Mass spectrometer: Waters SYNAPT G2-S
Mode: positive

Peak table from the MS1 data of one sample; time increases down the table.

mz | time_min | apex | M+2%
113.0348 | 1.82 | 4.0e3 | -
262.0887 | 1.82 | 3.8e3 | -
675.0748 | 1.82 | 3.7e3 | -
215.1383 | 1.82 | 2.9e3 | -
437.0770 | 1.82 | 2.2e3 | -
697.0653 | 1.82 | 1.8e3 | -
253.1175 | 1.82 | 1.7e3 | -
522.0674 | 1.82 | 1.5e3 | -
278.0656 | 1.82 | 1.4e3 | -
755.0877 | 1.82 | 1.2e3 | -
348.1682 | 1.82 | 9.4e2 | -
618.1088 | 1.82 | 8.9e2 | -
556.2168 | 1.82 | 8.5e2 | -
700.0475 | 1.82 | 8.0e2 | -
227.1387 | 1.88 | 3.8e3 | -
261.5346 | 1.88 | 3.8e3 | -
691.0563 | 1.88 | 3.2e3 | -
658.5854 | 1.88 | 2.3e3 | -
229.1543 | 1.88 | 2.2e3 | -
664.0720 | 1.88 | 2.2e3 | -
160.0756 | 1.88 | 1.6e3 | -
298.0507 | 1.88 | 1.6e3 | -
635.1003 | 1.88 | 1.4e3 | -
309.0796 | 1.88 | 1.3e3 | -
317.5446 | 1.88 | 1.1e3 | -
589.1338 | 1.88 | 8.6e2 | -
727.0139 | 1.88 | 7.8e2 | -
777.0644 | 1.88 | 6.2e2 | -
669.0741 | 1.97 | 8.2e3 | 41
381.0878 | 1.97 | 6.7e3 | -
276.5659 | 1.97 | 6.6e3 | -
211.0202 | 1.97 | 6.5e3 | -
261.0535 | 1.97 | 6.4e3 | -
466.1040 | 1.97 | 6.3e3 | -
308.5823 | 1.97 | 6.0e3 | -
209.0046 | 1.97 | 5.3e3 | -
467.0898 | 1.97 | 4.2e3 | -
199.0709 | 1.97 | 4.1e3 | -
288.0641 | 1.97 | 4.0e3 | -
550.1245 | 1.97 | 3.8e3 | -
265.0303 | 1.97 | 3.7e3 | -
270.5651 | 1.97 | 3.4e3 | -
267.5542 | 1.97 | 3.3e3 | -
233.0586 | 1.97 | 3.1e3 | -
213.1230 | 1.97 | 3.0e3 | -
241.1544 | 1.97 | 2.9e3 | -
162.0217 | 1.97 | 2.7e3 | -
142.0501 | 1.97 | 2.6e3 | -
237.1341 | 1.97 | 2.6e3 | -
140.0165 | 1.97 | 2.5e3 | -
142.0323 | 1.97 | 2.1e3 | -
677.0691 | 1.97 | 2.0e3 | -
605.0517 | 1.97 | 2.0e3 | -
364.0623 | 1.97 | 2.0e3 | -
338.0453 | 1.97 | 1.8e3 | -
145.0607 | 1.97 | 1.8e3 | -
361.0011 | 1.97 | 1.8e3 | -
215.5403 | 1.97 | 1.7e3 | -
452.1856 | 1.97 | 1.5e3 | -
102.0554 | 1.97 | 1.5e3 | -
669.5784 | 1.97 | 1.5e3 | -
176.0378 | 1.97 | 1.5e3 | -
211.0712 | 1.97 | 1.5e3 | -
164.0571 | 1.97 | 1.5e3 | -
500.2457 | 1.97 | 1.4e3 | -
255.1433 | 1.97 | 1.3e3 | -
705.0274 | 1.97 | 1.3e3 | -
294.5391 | 1.97 | 1.3e3 | -
234.0480 | 1.97 | 1.3e3 | -
337.0615 | 1.97 | 1.3e3 | -
319.0613 | 1.97 | 1.2e3 | -
362.0037 | 1.97 | 1.2e3 | -
474.1655 | 1.97 | 1.1e3 | -
219.5589 | 1.97 | 1.1e3 | -
138.0541 | 1.97 | 1.0e3 | -
191.0479 | 1.97 | 1.0e3 | -
215.0477 | 1.97 | 1.0e3 | -
127.0333 | 1.97 | 8.8e2 | -
323.0358 | 1.97 | 8.6e2 | -
662.0715 | 1.97 | 8.3e2 | -
666.5713 | 1.97 | 7.7e2 | -
132.0776 | 1.97 | 7.2e2 | -
165.0651 | 1.97 | 6.1e2 | -
318.0722 | 2.03 | 7.1e3 | -
238.0503 | 2.03 | 7.0e3 | -
350.1798 | 2.03 | 6.4e3 | -
421.0830 | 2.03 | 5.4e3 | -
224.0534 | 2.03 | 4.9e3 | -
245.0585 | 2.03 | 4.4e3 | -
334.0413 | 2.03 | 4.4e3 | -
278.1310 | 2.03 | 4.0e3 | -
197.1283 | 2.03 | 3.5e3 | -
298.0768 | 2.03 | 3.5e3 | -
690.0539 | 2.03 | 3.3e3 | -
335.0660 | 2.03 | 2.9e3 | -
335.0418 | 2.03 | 2.8e3 | -
243.5596 | 2.03 | 2.3e3 | -
340.0593 | 2.03 | 2.1e3 | -
170.0270 | 2.03 | 2.0e3 | -
185.0384 | 2.03 | 1.9e3 | -
274.1023 | 2.03 | 1.9e3 | -
378.0088 | 2.03 | 1.9e3 | -
674.0675 | 2.03 | 1.8e3 | -
238.0933 | 2.03 | 1.8e3 | -
475.0923 | 2.03 | 1.8e3 | -
330.0720 | 2.03 | 1.7e3 | -
181.0605 | 2.03 | 1.7e3 | -
345.0291 | 2.03 | 1.5e3 | -
297.5457 | 2.03 | 1.5e3 | -
672.5825 | 2.03 | 1.5e3 | -
670.1765 | 2.03 | 1.4e3 | -
353.0146 | 2.03 | 1.3e3 | -
617.1243 | 2.03 | 1.3e3 | -
317.0497 | 2.03 | 1.3e3 | -
247.0556 | 2.03 | 1.3e3 | -
684.0781 | 2.03 | 1.2e3 | -
266.5610 | 2.03 | 1.1e3 | -
260.0755 | 2.03 | 1.1e3 | -
676.0632 | 2.03 | 1.1e3 | -
676.0920 | 2.03 | 1.0e3 | -
171.1492 | 2.03 | 1.0e3 | -
613.2231 | 2.03 | 9.8e2 | -
680.5708 | 2.03 | 9.7e2 | -
336.0396 | 2.03 | 9.6e2 | -
246.5637 | 2.03 | 9.6e2 | -
322.0530 | 2.03 | 9.5e2 | -
346.0334 | 2.03 | 9.5e2 | -
726.0230 | 2.03 | 8.7e2 | -
697.0434 | 2.03 | 8.3e2 | -
430.0729 | 2.03 | 8.2e2 | -
303.5445 | 2.03 | 7.8e2 | -
698.0656 | 2.03 | 7.7e2 | -
130.0863 | 2.03 | 7.2e2 | -
724.0243 | 2.03 | 6.7e2 | -
263.0137 | 2.03 | 6.6e2 | -
400.0607 | 2.03 | 6.3e2 | -
292.2010 | 2.09 | 4.4e3 | -
402.1248 | 2.09 | 3.0e3 | -
680.1038 | 2.09 | 2.9e3 | -
268.0520 | 2.09 | 2.9e3 | -
173.1284 | 2.09 | 1.9e3 | -
382.0964 | 2.09 | 1.6e3 | -
362.0081 | 2.09 | 1.5e3 | -
252.0486 | 2.09 | 1.0e3 | -
219.0583 | 2.09 | 1.0e3 | -
204.0864 | 2.09 | 8.1e2 | -
538.0327 | 2.09 | 7.9e2 | -
493.0408 | 2.17 | 1.2e3 | -
723.0646 | 2.17 | 9.5e2 | -
605.0080 | 2.17 | 6.6e2 | -
258.1331 | 2.23 | 7.5e3 | -
316.1355 | 2.23 | 7.2e3 | -
230.1381 | 2.23 | 4.9e3 | -
776.2106 | 2.23 | 4.6e3 | -
477.0701 | 2.23 | 4.5e3 | -
280.0929 | 2.23 | 3.8e3 | -
798.1923 | 2.23 | 2.2e3 | -
388.1083 | 2.23 | 2.0e3 | -
159.1134 | 2.23 | 1.9e3 | -
132.1022 | 2.23 | 1.5e3 | -
296.0644 | 2.23 | 1.5e3 | -
294.1541 | 2.23 | 1.4e3 | -
305.5775 | 2.23 | 1.4e3 | -
176.0665 | 2.23 | 9.2e2 | -
156.0422 | 2.23 | 9.0e2 | -
127.0389 | 2.23 | 9.0e2 | -
338.1173 | 2.23 | 8.2e2 | -
149.0237 | 2.23 | 7.6e2 | -
256.0801 | 2.23 | 4.7e2 | -
337.5735 | 2.23 | 4.5e2 | -
208.9432 | 2.23 | 4.4e2 | -
159.0661 | 2.31 | 1.5e3 | -
314.5795 | 2.31 | 1.3e3 | -
169.9857 | 2.31 | 1.2e3 | -
380.0566 | 2.31 | 1.2e3 | -
251.0637 | 2.31 | 9.8e2 | -
499.0529 | 2.31 | 9.7e2 | -
332.5814 | 2.31 | 7.0e2 | -
185.9600 | 2.31 | 4.6e2 | -
173.0809 | 2.31 | 3.8e2 | -
102.0916 | 2.31 | 3.5e2 | -
370.0972 | 2.37 | 8.4e3 | -
346.0869 | 2.37 | 7.7e3 | -
175.0477 | 2.37 | 6.8e3 | -
390.0934 | 2.37 | 3.6e3 | -
154.0500 | 2.37 | 2.6e3 | -
361.0935 | 2.37 | 1.6e3 | -
167.1178 | 2.37 | 1.4e3 | -
281.5660 | 2.37 | 1.4e3 | -
136.9313 | 2.37 | 1.3e3 | -
481.1500 | 2.37 | 1.2e3 | -
444.0290 | 2.37 | 7.2e2 | -
192.9486 | 2.37 | 5.7e2 | -
135.0030 | 2.37 | 4.8e2 | -
214.9167 | 2.37 | 4.7e2 | -
633.0005 | 2.37 | 4.2e2 | -
341.5864 | 2.37 | 4.1e2 | -
797.1885 | 2.45 | 6.7e3 | -
245.1604 | 2.45 | 3.3e3 | -
819.1685 | 2.45 | 1.6e3 | -
813.1569 | 2.45 | 1.4e3 | -
828.1194 | 2.45 | 1.4e3 | -
223.1072 | 2.45 | 1.3e3 | -
507.9981 | 2.45 | 1.1e3 | -
841.1508 | 2.45 | 1.0e3 | -
204.0566 | 2.45 | 8.4e2 | -
193.9303 | 2.45 | 7.1e2 | -
362.0908 | 2.45 | 7.1e2 | -
188.1751 | 2.45 | 6.5e2 | -
202.0692 | 2.45 | 5.9e2 | -
126.0227 | 2.45 | 4.5e2 | -
103.9558 | 2.45 | 2.7e2 | -
236.0771 | 2.51 | 7.7e3 | -
445.0653 | 2.51 | 4.5e3 | -
439.0458 | 2.51 | 4.3e3 | -
291.1039 | 2.51 | 3.2e3 | -
178.0720 | 2.51 | 2.8e3 | -
313.0856 | 2.51 | 1.5e3 | -
420.1558 | 2.51 | 9.9e2 | -
151.9217 | 2.51 | 9.9e2 | -
197.0248 | 2.51 | 8.4e2 | -
217.0691 | 2.51 | 8.0e2 | -
357.0754 | 2.51 | 7.1e2 | -
331.1606 | 2.51 | 6.9e2 | -
221.0897 | 2.51 | 5.8e2 | -
119.0894 | 2.51 | 4.2e2 | -
201.0729 | 2.57 | 1.4e3 | -
535.1858 | 2.57 | 1.3e3 | -
191.9406 | 2.57 | 1.1e3 | -
220.9333 | 2.57 | 5.8e2 | -
153.9111 | 2.57 | 5.1e2 | -
202.1071 | 2.65 | 6.0e3 | -
191.0837 | 2.65 | 1.1e3 | -
268.9106 | 2.65 | 9.5e2 | -
361.0400 | 2.65 | 8.7e2 | -
280.0340 | 2.65 | 7.6e2 | -
347.1544 | 2.65 | 7.3e2 | -
366.0285 | 2.65 | 6.3e2 | -
184.0953 | 2.65 | 5.6e2 | -
260.1498 | 2.65 | 4.6e2 | -
132.0488 | 2.65 | 4.5e2 | -
322.0649 | 2.70 | 7.1e3 | -
344.0472 | 2.70 | 2.3e3 | -
603.1122 | 2.79 | 6.6e3 | -
140.0684 | 2.79 | 4.8e3 | -
329.0248 | 2.79 | 3.4e3 | -
353.0391 | 2.79 | 3.4e3 | -
673.0889 | 2.79 | 2.7e3 | -
208.9753 | 2.79 | 2.6e3 | -
181.0094 | 2.79 | 2.4e3 | -
689.0596 | 2.79 | 1.9e3 | -
190.9645 | 2.79 | 1.5e3 | -
688.0508 | 2.79 | 1.3e3 | -
239.1008 | 2.79 | 1.2e3 | -
235.9623 | 2.79 | 9.4e2 | -
261.9769 | 2.79 | 8.4e2 | -
205.0200 | 2.79 | 8.0e2 | -
221.9833 | 2.79 | 7.8e2 | -
369.0117 | 2.79 | 6.5e2 | -
674.0767 | 2.79 | 6.1e2 | -
381.2128 | 2.79 | 5.9e2 | -
238.9720 | 2.79 | 5.6e2 | -
411.0237 | 2.79 | 5.6e2 | -
619.0877 | 2.79 | 5.4e2 | -
375.0198 | 2.79 | 5.2e2 | -
512.1077 | 2.79 | 5.0e2 | -
693.0454 | 2.79 | 4.6e2 | -
262.9856 | 2.84 | 8.4e3 | 5
591.0837 | 2.84 | 8.2e3 | -
175.0013 | 2.84 | 5.4e3 | 13
249.9778 | 2.84 | 4.5e3 | -
327.5948 | 2.84 | 4.4e3 | -
174.9923 | 2.84 | 4.2e3 | -
191.9731 | 2.84 | 3.5e3 | -
156.0192 | 2.84 | 3.1e3 | -
120.0196 | 2.84 | 3.1e3 | -
525.1418 | 2.84 | 2.6e3 | -
596.1410 | 2.84 | 2.4e3 | -
673.0845 | 2.84 | 2.4e3 | -
284.0979 | 2.84 | 2.3e3 | -
236.9698 | 2.84 | 2.0e3 | -
612.0580 | 2.84 | 1.7e3 | -
430.1088 | 2.84 | 1.6e3 | -
250.9851 | 2.84 | 1.6e3 | -
323.0059 | 2.84 | 1.5e3 | -
263.0746 | 2.84 | 1.3e3 | -
290.0792 | 2.84 | 1.2e3 | -
267.9879 | 2.84 | 1.1e3 | -
253.9737 | 2.84 | 9.1e2 | -
207.9677 | 2.84 | 8.5e2 | -
597.1058 | 2.84 | 8.1e2 | -
239.1047 | 2.84 | 6.6e2 | -
583.1355 | 2.84 | 6.6e2 | -
193.0037 | 2.84 | 6.5e2 | -
174.0385 | 2.93 | 4.9e3 | -
632.0722 | 2.93 | 3.6e3 | -
742.1967 | 2.93 | 2.7e3 | -
192.9799 | 2.93 | 1.8e3 | -
627.0604 | 2.93 | 1.5e3 | -
145.0492 | 2.93 | 9.5e2 | -
389.9867 | 2.93 | 6.5e2 | -
504.4976 | 2.93 | 4.8e2 | -
532.1748 | 2.99 | 6.0e3 | -
510.1925 | 2.99 | 4.0e3 | -
637.1457 | 2.99 | 8.0e2 | -
637.1220 | 2.99 | 7.4e2 | -
370.0508 | 3.04 | 7.0e3 | -
152.0708 | 3.04 | 6.8e3 | -
372.0651 | 3.04 | 4.6e3 | -
194.1173 | 3.04 | 1.3e3 | -
651.0961 | 3.04 | 7.6e2 | -
329.1001 | 3.04 | 7.3e2 | -
680.0996 | 3.04 | 7.2e2 | -
499.1143 | 3.13 | 4.8e3 | -
139.0507 | 3.13 | 4.5e3 | -
297.1008 | 3.13 | 4.4e3 | -
389.1302 | 3.13 | 4.3e3 | -
247.1079 | 3.13 | 1.9e3 | -
161.0318 | 3.13 | 1.5e3 | -
365.1037 | 3.13 | 7.0e2 | -
396.7056 | 3.13 | 5.5e2 | -
175.0078 | 3.19 | 6.0e3 | -
149.0598 | 3.19 | 4.6e3 | -
131.0494 | 3.19 | 4.0e3 | -
119.0725 | 3.19 | 2.3e3 | -
226.0234 | 3.19 | 2.1e3 | -
250.0382 | 3.19 | 1.9e3 | -
385.7157 | 3.19 | 1.8e3 | -
216.0481 | 3.19 | 1.3e3 | -
580.3177 | 3.19 | 7.8e2 | -
194.0666 | 3.19 | 7.7e2 | -
257.1481 | 3.19 | 5.6e2 | -
328.6941 | 3.27 | 7.4e3 | -
173.1282 | 3.27 | 5.0e3 | -
569.1647 | 3.27 | 3.9e3 | -
204.0332 | 3.27 | 2.7e3 | -
461.2084 | 3.27 | 1.4e3 | -
666.1250 | 3.27 | 9.5e2 | -
514.2680 | 3.27 | 7.8e2 | -
164.9310 | 3.27 | 5.6e2 | -
632.0715 | 3.33 | 7.3e3 | -
626.0551 | 3.33 | 5.3e3 | -
161.0711 | 3.33 | 5.2e3 | -
439.2265 | 3.33 | 4.3e3 | -
524.0554 | 3.33 | 3.6e3 | -
310.1753 | 3.33 | 3.5e3 | -
542.0667 | 3.33 | 3.1e3 | -
190.0458 | 3.33 | 2.9e3 | -
272.0732 | 3.33 | 2.2e3 | -
232.0829 | 3.33 | 1.8e3 | -
366.7054 | 3.33 | 1.8e3 | -
334.5811 | 3.41 | 7.4e3 | -
668.1540 | 3.41 | 7.1e3 | -
514.5126 | 3.41 | 1.6e3 | -
555.2737 | 3.41 | 8.0e2 | -
122.0716 | 3.41 | 8.0e2 | -
283.1386 | 3.41 | 7.8e2 | -
249.1341 | 3.47 | 8.0e3 | -
487.2665 | 3.47 | 5.8e3 | -
498.2568 | 3.47 | 5.7e3 | -
339.0544 | 3.47 | 2.2e3 | -
434.2280 | 3.47 | 1.8e3 | -
179.0482 | 3.47 | 1.6e3 | -
124.0874 | 3.47 | 1.3e3 | -
496.2450 | 3.47 | 9.2e2 | -
265.1271 | 3.47 | 9.1e2 | -
272.1709 | 3.47 | 7.8e2 | -
145.0618 | 3.47 | 6.2e2 | -
612.2950 | 3.53 | 4.9e3 | -
159.0917 | 3.53 | 4.6e3 | -
132.0811 | 3.53 | 4.2e3 | -
634.2767 | 3.53 | 2.9e3 | -
452.2483 | 3.53 | 2.8e3 | -
656.2615 | 3.53 | 2.8e3 | -
308.0892 | 3.53 | 2.2e3 | -
252.0729 | 3.53 | 2.0e3 | -
380.1937 | 3.53 | 1.8e3 | -
311.0304 | 3.53 | 1.7e3 | -
351.6831 | 3.53 | 1.6e3 | -
602.3058 | 3.53 | 1.3e3 | -
205.0969 | 3.53 | 1.1e3 | -
387.2264 | 3.53 | 1.1e3 | -
621.0458 | 3.53 | 9.6e2 | -
117.0702 | 3.53 | 9.4e2 | -
433.0967 | 3.53 | 9.2e2 | -
491.2555 | 3.53 | 6.7e2 | -
244.0764 | 3.53 | 6.3e2 | -
343.1970 | 3.53 | 5.8e2 | -
226.1552 | 3.53 | 5.6e2 | -
464.0792 | 3.61 | 7.0e3 | -
412.2467 | 3.61 | 6.9e3 | -
143.0729 | 3.61 | 4.3e3 | -
142.0653 | 3.61 | 3.9e3 | -
243.0434 | 3.61 | 3.5e3 | -
344.1918 | 3.61 | 3.2e3 | -
423.2363 | 3.61 | 3.0e3 | -
130.0653 | 3.61 | 2.3e3 | -
486.0606 | 3.61 | 2.2e3 | -
115.0544 | 3.61 | 1.9e3 | -
288.1802 | 3.61 | 1.8e3 | -
